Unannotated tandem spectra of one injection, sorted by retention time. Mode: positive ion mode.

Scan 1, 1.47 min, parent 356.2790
|peak_mz|RelativeIntensity|
|:-:|:-:|
|97.0285|3|
|104.1069|3|
|118.0776|20|
|131.0010|3|
|135.0800|2|
|144.9806|3|
|159.0799|2|
|160.1246|3|
|161.0958|100|
|174.9691|2|
|175.0579|14|
|176.1192|26|
|177.0410|3|
|177.0907|42|
|178.0941|4|
|184.0639|3|
|191.0224|12|
|205.0678|30|
|235.9977|4|
|237.0063|3|
|249.1845|99|
|250.1890|9|

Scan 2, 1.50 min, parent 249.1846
|peak_mz|RelativeIntensity|
|:-:|:-:|
|104.1068|13|
|118.0776|27|
|133.0645|3|
|133.1009|3|
|160.1246|7|
|161.0958|100|
|162.0987|6|
|176.1192|7|
|203.0503|3|
|221.0333|4|

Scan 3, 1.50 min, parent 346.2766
|peak_mz|RelativeIntensity|
|:-:|:-:|
|75.0260|100|
|89.0415|3|
|93.0366|8|
|117.0727|15|
|144.1019|5|
|184.0639|3|
|230.2126|3|
|242.2301|6|
|286.2192|62|
|287.2218|5|
|304.2289|25|

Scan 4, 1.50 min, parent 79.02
|peak_mz|RelativeIntensity|
|:-:|:-:|
|61.0108|21|
|62.0186|4|
|62.9901|2|
|63.9978|64|
|79.0211|100|

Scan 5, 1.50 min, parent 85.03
|peak_mz|RelativeIntensity|
|:-:|:-:|
|56.9650|2|
|57.0337|8|
|67.0165|12|
|85.0283|100|

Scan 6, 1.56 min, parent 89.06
|peak_mz|RelativeIntensity|
|:-:|:-:|
|56.9650|51|
|61.0286|100|
|70.0650|42|
|72.0443|74|
|72.0806|34|
|89.0594|27|

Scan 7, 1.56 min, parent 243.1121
|peak_mz|RelativeIntensity|
|:-:|:-:|
|57.0336|3|
|57.0701|3|
|60.0557|100|
|69.0334|3|
|74.0009|3|
|75.9876|4|
|81.0334|4|
|85.0282|14|
|97.0283|6|
|99.0437|5|
|104.1067|34|
|111.0081|5|
|115.0392|16|
|125.0234|16|
|184.0635|79|
|203.0523|9|
|210.9908|5|

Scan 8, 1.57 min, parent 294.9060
|peak_mz|RelativeIntensity|
|:-:|:-:|
|58.8919|2|
|68.9981|3|
|93.9062|3|
|104.1069|3|
|115.0386|27|
|129.0179|20|
|157.0494|100|
|158.0530|6|
|186.7904|3|
|236.1491|68|
|276.8967|6|
|294.9062|15|

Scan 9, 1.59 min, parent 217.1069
|peak_mz|RelativeIntensity|
|:-:|:-:|
|55.0543|4|
|69.0699|11|
|83.0490|20|
|89.0594|4|
|101.0595|9|
|102.0546|2|
|111.0439|48|
|111.1170|7|
|129.0695|6|
|131.0014|20|
|155.0700|100|
|156.0733|4|
|158.1175|36|
|173.0807|78|
|174.0839|4|
|177.0071|11|
|199.0960|7|
|217.1066|62|

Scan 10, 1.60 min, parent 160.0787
|peak_mz|RelativeIntensity|
|:-:|:-:|
|69.0334|12|
|72.9371|18|
|75.0259|30|
|84.9595|100|
|87.0440|4|
|92.0524|22|
|97.9685|26|
|98.9613|20|
|99.9690|38|
|101.0596|16|
|113.9635|98|
|114.9559|10|
|114.9658|18|
|115.9637|12|
|117.0700|11|
|117.9797|19|
|118.0317|43|
|125.9860|5|
|133.0346|11|
|133.0646|79|
|136.0423|5|
|141.9585|9|

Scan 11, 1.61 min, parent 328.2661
|peak_mz|RelativeIntensity|
|:-:|:-:|
|75.0260|84|
|93.0366|6|
|93.9441|3|
|98.9839|100|
|104.1066|4|
|115.9552|5|
|117.0725|6|
|127.0200|3|
|174.9914|5|
|183.9821|4|
|191.0200|4|
|199.9758|5|
|206.9918|4|
|207.1182|4|
|232.0030|14|
|243.1965|4|
|268.0235|8|
|286.2220|4|

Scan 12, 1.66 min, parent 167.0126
|peak_mz|RelativeIntensity|
|:-:|:-:|
|59.0492|6|
|73.0647|15|
|84.9595|100|
|89.0595|4|
|103.9554|5|
|105.0334|4|
|105.9628|15|
|107.0853|4|
|108.9613|4|
|111.0204|8|
|113.9401|4|
|124.9563|4|
|125.9643|4|
|125.9863|4|
|126.9719|6|
|131.9509|4|
|142.9667|5|
|149.0232|9|
|149.0442|9|
|149.9527|4|

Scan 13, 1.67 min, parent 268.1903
|peak_mz|RelativeIntensity|
|:-:|:-:|
|69.0697|6|
|98.9841|12|
|131.0012|25|
|136.0614|15|
|150.9905|8|
|161.0958|8|
|163.0743|7|
|177.0069|40|
|177.0904|70|
|195.1014|100|
|256.0438|7|

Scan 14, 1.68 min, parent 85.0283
|peak_mz|RelativeIntensity|
|:-:|:-:|
|56.9648|8|
|57.0334|9|
|67.0164|16|
|67.0542|6|
|75.0143|4|
|85.0283|100|

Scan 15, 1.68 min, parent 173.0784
|peak_mz|RelativeIntensity|
|:-:|:-:|
|67.0543|12|
|83.9293|7|
|85.9450|4|
|89.9395|3|
|92.9662|3|
|95.0851|9|
|104.0083|8|
|108.9612|8|
|109.1010|17|
|111.0437|3|
|113.9400|13|
|113.9633|9|
|122.0189|4|
|126.9717|8|
|129.9946|3|
|130.9659|11|
|131.9292|6|
|131.9506|9|
|132.0033|36|
|150.0144|4|
|155.0699|6|
|173.0783|100|

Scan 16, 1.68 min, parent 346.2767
|peak_mz|RelativeIntensity|
|:-:|:-:|
|75.0260|100|
|93.0366|9|
|117.0729|15|
|230.2113|4|
|242.2301|5|
|286.2192|63|
|287.2227|6|
|304.2299|31|

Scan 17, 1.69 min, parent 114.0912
|peak_mz|RelativeIntensity|
|:-:|:-:|
|55.0179|1|
|67.0540|1|
|69.0698|10|
|72.0443|3|
|72.9370|7|
|73.0645|2|
|74.0599|10|
|79.0541|8|
|96.0806|4|
|97.0647|5|
|114.0911|100|

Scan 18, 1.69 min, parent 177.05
|peak_mz|RelativeIntensity|
|:-:|:-:|
|55.9345|4|
|70.9577|3|
|84.0442|13|
|89.9399|3|
|96.9608|18|
|97.9689|3|
|107.9503|4|
|113.9634|9|
|114.9716|6|
|117.9345|10|
|118.0316|3|
|118.0859|6|
|120.0807|3|
|128.9505|18|
|130.0497|8|
|130.0859|6|
|131.0013|4|
|135.9453|5|
|149.0230|100|
|150.0264|6|
|159.9455|4|
|160.0751|3|

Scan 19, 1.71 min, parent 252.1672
|peak_mz|RelativeIntensity|
|:-:|:-:|
|59.0491|8|
|95.9453|5|
|101.0597|6|
|106.8678|5|
|111.0307|5|
|120.0568|100|
|121.0603|6|
|139.0583|6|
|140.9749|5|
|149.0231|48|
|150.0257|5|
|163.0755|23|
|167.0302|5|
|175.1476|5|
|211.9168|7|
|212.0377|7|

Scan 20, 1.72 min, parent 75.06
|peak_mz|RelativeIntensity|
|:-:|:-:|
|57.0337|100|
|58.0371|25|
|59.0367|17|
|75.0633|82|

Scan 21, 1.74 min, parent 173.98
|peak_mz|RelativeIntensity|
|:-:|:-:|
|67.0540|24|
|83.9296|19|
|95.0854|24|
|100.0502|60|
|109.1009|64|
|111.0438|17|
|113.9403|81|
|113.9633|47|
|125.9639|16|
|126.9716|44|
|128.0815|57|
|129.9948|25|
|131.9296|23|
|131.9505|40|
|132.0035|100|
|132.0807|25|
|132.9579|24|
|139.0024|43|
|145.9895|50|
|150.0138|18|
|155.0701|46|
|155.9739|17|

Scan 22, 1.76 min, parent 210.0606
|peak_mz|RelativeIntensity|
|:-:|:-:|
|60.0557|17|
|68.9970|3|
|84.9600|3|
|85.0283|22|
|95.0492|4|
|97.0289|3|
|105.0334|15|
|111.0076|41|
|115.9551|11|
|129.0181|100|
|139.0024|59|
|144.0861|3|
|145.0285|4|
|147.0283|11|
|149.0597|43|
|157.0128|24|
|165.0544|4|
|175.0244|3|
|177.0546|12|
|186.9658|4|
|190.9884|4|
|194.9405|4|

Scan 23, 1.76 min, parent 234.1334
|peak_mz|RelativeIntensity|
|:-:|:-:|
|74.0599|4|
|83.0491|4|
|85.0283|4|
|100.1118|4|
|101.0597|4|
|105.0335|11|
|111.0439|23|
|147.9898|4|
|155.0700|43|
|163.0051|10|
|164.9840|7|
|170.9139|17|
|173.0807|63|
|189.0211|17|
|193.9299|70|
|194.9413|4|
|199.0966|9|
|207.0318|9|
|217.0863|4|
|217.1069|100|
|217.1949|4|
|218.1109|4|

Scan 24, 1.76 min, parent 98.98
|peak_mz|RelativeIntensity|
|:-:|:-:|
|55.0543|4|
|56.9650|100|
|61.0074|37|
|70.0126|43|
|70.9803|7|
|71.0490|13|
|71.0603|3|
|72.9370|18|
|77.9985|3|
|78.9992|12|
|79.0177|15|
|79.0541|16|
|80.9737|3|
|81.0697|53|
|82.0286|3|
|82.0731|2|
|83.0853|16|
|87.0039|6|
|88.0038|15|
|90.9475|7|

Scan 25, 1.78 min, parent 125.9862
|peak_mz|RelativeIntensity|
|:-:|:-:|
|56.9649|21|
|67.0543|20|
|67.9348|25|
|69.0334|18|
|78.9966|7|
|79.0540|31|
|80.9926|21|
|81.0334|32|
|81.0699|60|
|83.0489|8|
|84.9374|7|
|84.9595|100|
|85.9452|12|
|89.9398|24|
|97.0281|20|
|97.0646|8|
|108.9615|8|
|109.0282|25|
|109.0646|23|
|109.1011|39|
|111.0204|10|
|113.9637|8|

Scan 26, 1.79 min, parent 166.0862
|peak_mz|RelativeIntensity|
|:-:|:-:|
|59.0492|5|
|73.0647|13|
|84.9595|52|
|103.0541|4|
|107.0851|2|
|111.0204|3|
|120.0806|100|
|121.0840|8|
|124.9560|5|
|125.9862|2|
|131.0493|3|
|142.9663|5|
|149.0232|6|
|149.0448|4|
|166.0855|5|

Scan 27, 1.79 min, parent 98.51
|peak_mz|RelativeIntensity|
|:-:|:-:|
|56.9650|100|
|61.0075|28|
|70.0125|48|
|71.0490|16|
|72.9370|29|
|77.9988|6|
|79.0177|18|
|79.0541|18|
|80.9734|10|
|81.0697|53|
|87.0039|11|
|88.0040|13|
|90.9476|6|

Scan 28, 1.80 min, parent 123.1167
|peak_mz|RelativeIntensity|
|:-:|:-:|
|56.9650|62|
|61.0074|93|
|67.0541|6|
|70.0125|100|
|77.0201|2|
|79.0178|43|
|79.0541|27|
|81.0699|29|
|82.0137|3|
|95.0490|26|
|95.0856|8|
|96.0442|10|
|123.1167|14|

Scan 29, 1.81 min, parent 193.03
|peak_mz|RelativeIntensity|
|:-:|:-:|
|59.0492|14|
|68.9969|5|
|84.9589|4|
|103.9830|3|
|107.9598|63|
|108.9610|6|
|111.0072|55|
|116.9630|5|
|119.0859|3|
|129.0180|100|
|129.9949|7|
|137.9635|4|
|139.0023|73|
|140.0058|5|
|146.9735|36|
|148.9890|17|
|151.9498|31|
|153.0153|4|
|157.0128|8|
|158.0122|5|
|161.0591|6|
|164.9844|44|

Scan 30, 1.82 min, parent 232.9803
|peak_mz|RelativeIntensity|
|:-:|:-:|
|74.0599|16|
|83.0491|4|
|85.0283|70|
|101.0597|6|
|105.0333|23|
|111.0441|20|
|115.9553|7|
|133.9662|6|
|144.0655|5|
|148.9893|4|
|155.0699|36|
|166.9458|6|
|168.9191|5|
|169.9169|6|
|171.1377|5|
|171.9214|5|
|173.0805|53|
|191.9352|20|
|192.9321|8|
|194.9404|100|
|199.0958|5|
|217.1066|92|

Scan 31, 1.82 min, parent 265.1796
|peak_mz|RelativeIntensity|
|:-:|:-:|
|75.9398|5|
|130.1588|7|
|136.9307|100|
|154.9416|38|
|159.0799|7|
|165.9122|8|
|177.0907|66|
|177.9567|10|

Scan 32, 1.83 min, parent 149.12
|peak_mz|RelativeIntensity|
|:-:|:-:|
|59.0493|48|
|65.0384|6|
|73.0647|100|
|74.0678|5|
|80.9924|2|
|84.9595|6|
|87.0438|5|
|89.9397|10|
|93.0333|5|
|104.0085|15|
|105.0333|10|
|105.9627|3|
|113.9401|5|
|113.9633|5|
|121.0283|40|
|122.0191|10|
|122.0315|2|
|130.9661|17|
|131.0489|5|
|132.0034|30|

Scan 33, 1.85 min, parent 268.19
|peak_mz|RelativeIntensity|
|:-:|:-:|
|64.8828|5|
|95.9145|4|
|98.9840|27|
|163.0758|7|
|177.0907|65|
|195.1012|100|
|199.9850|4|
|209.1357|4|

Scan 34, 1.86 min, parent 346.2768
|peak_mz|RelativeIntensity|
|:-:|:-:|
|75.0260|100|
|89.0415|3|
|93.0363|9|
|117.0730|15|
|230.2109|3|
|242.2296|6|
|286.2192|55|
|287.2212|6|
|304.2292|26|
|305.2332|5|

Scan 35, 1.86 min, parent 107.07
|peak_mz|RelativeIntensity|
|:-:|:-:|
|56.9649|26|
|66.0044|7|
|70.0252|4|
|70.0291|5|
|72.9371|6|
|75.0095|12|
|79.0541|100|
|89.0593|6|
|89.9398|6|
|91.0541|77|
|92.0574|6|
|95.0490|7|
|105.0695|34|

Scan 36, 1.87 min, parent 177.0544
|peak_mz|RelativeIntensity|
|:-:|:-:|
|55.9346|4|
|59.0491|2|
|72.9368|2|
|75.0260|3|
|89.9396|2|
|96.9608|13|
|106.9915|2|
|107.9501|2|
|113.9634|7|
|114.9714|5|
|117.9346|7|
|118.0315|3|
|118.0861|3|
|120.0805|3|
|128.9505|14|
|135.9454|5|
|141.9584|3|
|149.0231|100|
|150.0265|5|
|159.9454|3|

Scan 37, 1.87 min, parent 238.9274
|peak_mz|RelativeIntensity|
|:-:|:-:|
|59.0492|23|
|60.0809|5|
|74.9363|4|
|91.0539|5|
|95.0487|5|
|95.0851|5|
|105.0333|100|
|119.0858|5|
|136.9309|7|
|139.0390|4|
|149.0604|5|
|163.0750|78|
|166.1217|5|
|170.9135|18|
|171.9219|5|
|174.9099|6|
|193.9295|45|
|197.9254|87|
|215.9130|6|
|215.9365|17|
|221.0844|6|
|221.1927|4|

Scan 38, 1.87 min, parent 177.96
|peak_mz|RelativeIntensity|
|:-:|:-:|
|55.9345|4|
|59.0493|3|
|70.9578|2|
|75.0260|7|
|96.9608|15|
|97.9689|4|
|105.0338|3|
|113.9635|12|
|114.9715|3|
|117.9346|5|
|118.0318|9|
|118.0861|3|
|128.9505|14|
|135.9454|4|
|137.9642|5|
|141.9353|3|
|141.9582|7|
|147.0438|5|
|149.0231|100|
|150.0265|17|
|159.0806|3|
|159.9454|5|

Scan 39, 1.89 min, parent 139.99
|peak_mz|RelativeIntensity|
|:-:|:-:|
|56.9650|16|
|57.9349|5|
|67.9348|6|
|68.9970|6|
|69.0335|2|
|69.0698|4|
|79.0542|4|
|81.0698|10|
|83.0489|6|
|84.9595|5|
|85.9453|2|
|93.0699|5|
|95.0855|15|
|97.0646|5|
|98.9612|38|
|98.9840|100|
|108.9612|10|
|111.0441|6|
|116.9718|15|
|121.1010|3|
|126.9726|12|
|139.9879|6|

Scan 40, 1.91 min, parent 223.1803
|peak_mz|RelativeIntensity|
|:-:|:-:|
|60.0810|3|
|67.0543|23|
|73.0648|2|
|95.0490|40|
|96.0525|2|
|97.9686|2|
|113.9636|3|
|129.1384|59|
|130.1420|3|
|137.9638|2|
|141.9585|5|
|149.0232|100|
|150.0266|8|
|165.0546|3|
|166.1224|2|
|177.0544|8|
|223.1805|6|

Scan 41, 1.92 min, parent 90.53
|peak_mz|RelativeIntensity|
|:-:|:-:|
|56.9650|100|
|61.0073|8|
|65.0386|21|
|70.0126|14|
|70.9803|4|
|72.0806|17|
|72.9370|26|
|79.0176|4|

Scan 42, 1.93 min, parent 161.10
|peak_mz|RelativeIntensity|
|:-:|:-:|
|56.9423|5|
|72.9369|13|
|75.0260|30|
|84.9595|100|
|92.0525|23|
|97.0644|5|
|97.9686|23|
|98.9612|25|
|99.9690|33|
|101.0597|18|
|113.9635|97|
|114.9562|11|
|114.9652|13|
|115.9635|9|
|116.9718|6|
|117.0699|17|
|117.9797|21|
|118.0317|44|
|125.9863|10|
|133.0646|81|
|136.0421|6|
|141.9584|11|

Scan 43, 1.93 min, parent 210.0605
|peak_mz|RelativeIntensity|
|:-:|:-:|
|59.0492|3|
|67.0541|15|
|87.0439|3|
|93.0700|3|
|95.0489|24|
|96.0522|4|
|105.0334|12|
|111.0076|39|
|115.1229|23|
|121.0647|3|
|129.0181|100|
|130.0217|3|
|133.1009|3|
|136.0756|2|
|139.0024|64|
|147.0284|12|
|149.0592|28|
|157.0134|24|
|164.1062|2|
|177.0543|3|
|187.9170|5|
|194.9402|2|

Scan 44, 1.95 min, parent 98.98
|peak_mz|RelativeIntensity|
|:-:|:-:|
|55.0544|5|
|56.9650|100|
|61.0075|41|
|70.0125|50|
|70.9803|6|
|71.0493|10|
|72.9370|20|
|77.9987|9|
|78.9990|13|
|79.0179|19|
|79.0542|14|
|80.9735|11|
|81.0698|38|
|83.0855|9|
|87.0038|5|
|88.0042|19|
|90.9475|6|

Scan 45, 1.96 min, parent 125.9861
|peak_mz|RelativeIntensity|
|:-:|:-:|
|56.9648|7|
|67.0541|10|
|67.9348|23|
|69.0332|6|
|69.0698|6|
|79.0540|10|
|80.9924|17|
|81.0331|20|
|81.0699|67|
|83.0488|20|
|84.9377|6|
|84.9596|100|
|85.0645|9|
|85.9455|14|
|89.9396|19|
|98.9840|6|
|107.0855|6|
|108.9613|16|
|109.0284|17|
|109.0647|16|
|109.1010|23|
|111.0204|7|

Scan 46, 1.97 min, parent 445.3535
|peak_mz|RelativeIntensity|
|:-:|:-:|
|67.0542|19|
|95.0490|37|
|129.1383|100|
|130.1422|3|
|166.1219|3|
|223.1800|74|
|224.1832|6|

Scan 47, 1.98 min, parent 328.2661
|peak_mz|RelativeIntensity|
|:-:|:-:|
|75.0260|87|
|80.0825|3|
|89.0414|3|
|98.9840|100|
|100.0591|3|
|117.0729|7|
|147.9566|3|
|181.9885|3|
|246.8636|4|
|286.2208|15|

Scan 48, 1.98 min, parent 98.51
|peak_mz|RelativeIntensity|
|:-:|:-:|
|56.9650|100|
|61.0074|41|
|70.0126|44|
|71.0491|18|
|72.9370|34|
|77.0203|4|
|77.9985|14|
|78.9991|12|
|79.0177|18|
|79.0541|18|
|80.9734|9|
|81.0698|55|
|87.0039|15|
|88.0042|18|
|90.9475|11|

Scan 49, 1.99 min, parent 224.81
|peak_mz|RelativeIntensity|
|:-:|:-:|
|65.0386|4|
|67.0542|44|
|68.0576|29|
|95.0490|73|
|96.0523|56|
|97.0530|3|
|97.9685|2|
|129.1384|92|
|130.1421|100|
|131.1459|4|
|141.9585|3|
|150.0263|4|
|167.1260|5|

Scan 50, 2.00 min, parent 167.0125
|peak_mz|RelativeIntensity|
|:-:|:-:|
|59.0491|3|
|73.0647|11|
|84.9596|100|
|85.9454|3|
|105.0334|3|
|105.9628|9|
|107.0853|3|
|108.9612|4|
|109.0647|3|
|111.0203|6|
|120.0806|26|
|121.0840|3|
|121.1011|3|
|124.9562|4|
|125.9636|5|
|125.9855|5|
|126.9717|6|
|131.9296|11|
|142.9671|4|
|149.0233|7|
|149.0449|4|
|149.0965|3|

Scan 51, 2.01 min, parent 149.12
|peak_mz|RelativeIntensity|
|:-:|:-:|
|59.0493|49|
|65.0385|4|
|73.0647|100|
|74.0678|4|
|80.9923|4|
|87.0437|5|
|89.9395|6|
|90.9030|15|
|93.0331|5|
|96.0330|6|
|104.0085|11|
|105.0327|11|
|113.9633|5|
|121.0282|40|
|122.0190|10|
|130.9662|13|
|131.0495|4|
|131.9296|27|
|132.0033|29|

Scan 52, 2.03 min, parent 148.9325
|peak_mz|RelativeIntensity|
|:-:|:-:|
|59.0493|58|
|65.0385|5|
|73.0647|100|
|74.0679|2|
|89.9397|9|
|90.9031|24|
|93.0332|5|
|93.0696|2|
|104.0084|6|
|105.0332|11|
|113.9402|2|
|121.0282|43|
|121.0644|2|
|122.0190|5|
|130.9663|11|
|131.0490|6|
|131.9298|46|
|132.0035|21|

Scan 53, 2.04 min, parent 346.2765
|peak_mz|RelativeIntensity|
|:-:|:-:|
|75.0260|100|
|93.0367|9|
|117.0729|15|
|230.2116|5|
|242.2296|5|
|260.2404|3|
|286.2190|65|
|287.2215|8|
|304.2294|26|

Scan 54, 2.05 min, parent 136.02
|peak_mz|RelativeIntensity|
|:-:|:-:|
|73.0647|100|
|74.0680|8|
|75.0257|2|
|89.0595|21|
|91.0539|4|
|92.0523|4|
|118.0319|7|
|136.0214|37|

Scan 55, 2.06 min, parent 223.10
|peak_mz|RelativeIntensity|
|:-:|:-:|
|65.0387|3|
|67.0543|34|
|95.0490|65|
|129.1384|100|
|149.0231|4|
|166.1224|4|

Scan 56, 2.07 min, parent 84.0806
|peak_mz|RelativeIntensity|
|:-:|:-:|
|55.0545|46|
|56.0495|47|
|57.0336|48|
|67.0165|70|
|67.0541|51|
|73.0312|37|
|76.0687|39|
|84.0806|100|

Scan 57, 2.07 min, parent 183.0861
|peak_mz|RelativeIntensity|
|:-:|:-:|
|56.9423|4|
|69.0336|12|
|72.9372|11|
|81.0333|3|
|83.0488|6|
|95.0489|16|
|95.0853|9|
|97.9687|28|
|98.9841|19|
|99.0440|3|
|104.1070|3|
|105.0334|22|
|109.1009|3|
|113.9636|100|
|123.0436|11|
|123.1167|3|
|127.9791|3|
|137.0956|3|
|140.0465|3|
|141.9208|10|
|141.9585|27|
|155.0704|3|

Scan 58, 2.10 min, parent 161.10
|peak_mz|RelativeIntensity|
|:-:|:-:|
|74.0418|6|
|75.0260|47|
|84.9595|65|
|87.0433|5|
|91.0540|4|
|92.0527|36|
|99.9691|3|
|101.0596|19|
|102.0550|4|
|113.9638|15|
|115.0536|3|
|117.0696|23|
|117.9795|4|
|118.0318|56|
|119.0856|4|
|119.9788|3|
|125.9860|6|
|129.0541|5|
|131.0485|4|
|133.0647|100|
|136.0421|6|
|143.0851|8|

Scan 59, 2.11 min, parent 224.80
|peak_mz|RelativeIntensity|
|:-:|:-:|
|65.0387|4|
|67.0542|46|
|68.0576|26|
|95.0490|70|
|96.0523|54|
|128.1261|3|
|129.1384|88|
|130.1421|100|
|131.1461|5|
|149.0228|3|
|150.0265|7|
|166.1225|3|
|167.1252|4|

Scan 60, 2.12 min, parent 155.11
|peak_mz|RelativeIntensity|
|:-:|:-:|
|67.0543|29|
|71.0491|4|
|72.9371|43|
|79.0541|6|
|81.0698|36|
|83.0486|4|
|85.0645|4|
|93.0697|14|
|95.0489|14|
|95.0854|41|
|97.0645|5|
|98.9839|6|
|109.0644|4|
|109.1011|63|
|111.0441|7|
|111.0803|4|
|113.9636|100|
|114.0912|6|
|119.0859|6|
|137.0962|22|
|137.1323|4|
|155.1063|12|

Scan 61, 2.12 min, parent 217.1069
|peak_mz|RelativeIntensity|
|:-:|:-:|
|55.0543|4|
|69.0699|12|
|83.0490|24|
|89.0593|5|
|96.9607|5|
|101.0596|12|
|111.0439|50|
|111.1165|7|
|128.9506|5|
|129.0696|13|
|133.9296|8|
|135.9263|18|
|155.0701|100|
|156.0736|5|
|173.0807|82|
|174.0839|4|
|199.0962|8|
|217.1064|69|

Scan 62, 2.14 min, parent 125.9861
|peak_mz|RelativeIntensity|
|:-:|:-:|
|57.0336|2|
|67.0543|8|
|67.9348|8|
|69.0334|2|
|69.0699|3|
|79.0540|15|
|80.9923|4|
|81.0335|10|
|81.0697|42|
|83.0490|12|
|84.9596|25|
|85.0643|3|
|85.9454|9|
|89.9397|2|
|90.9030|18|
|98.9841|100|
|107.0852|4|
|108.9139|4|
|109.0283|12|
|109.0646|12|
|109.1008|19|
|111.0203|5|

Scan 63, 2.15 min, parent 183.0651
|peak_mz|RelativeIntensity|
|:-:|:-:|
|56.9424|5|
|57.0336|5|
|69.0334|14|
|72.9370|11|
|81.0697|9|
|95.0491|25|
|95.0853|9|
|97.9685|30|
|98.9839|33|
|99.0440|8|
|105.0334|23|
|109.1010|5|
|113.9635|100|
|123.0440|17|
|127.0153|10|
|133.0285|4|
|140.0471|5|
|141.9208|9|
|141.9582|34|
|147.1169|8|
|155.0703|4|
|165.0909|4|

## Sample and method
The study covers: Bacteria, Fungi
Instrument: Q Exactive Plus
Run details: method: reverse phase LC-MS/MS, Q Exactive Plus; material: surface swab extract (ethanol) of wetted wood coupon; extract: ethanol swab extract
Data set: Chemical composition of material extractives influences microbial growth and dynamics on wetted wood materials
Accession: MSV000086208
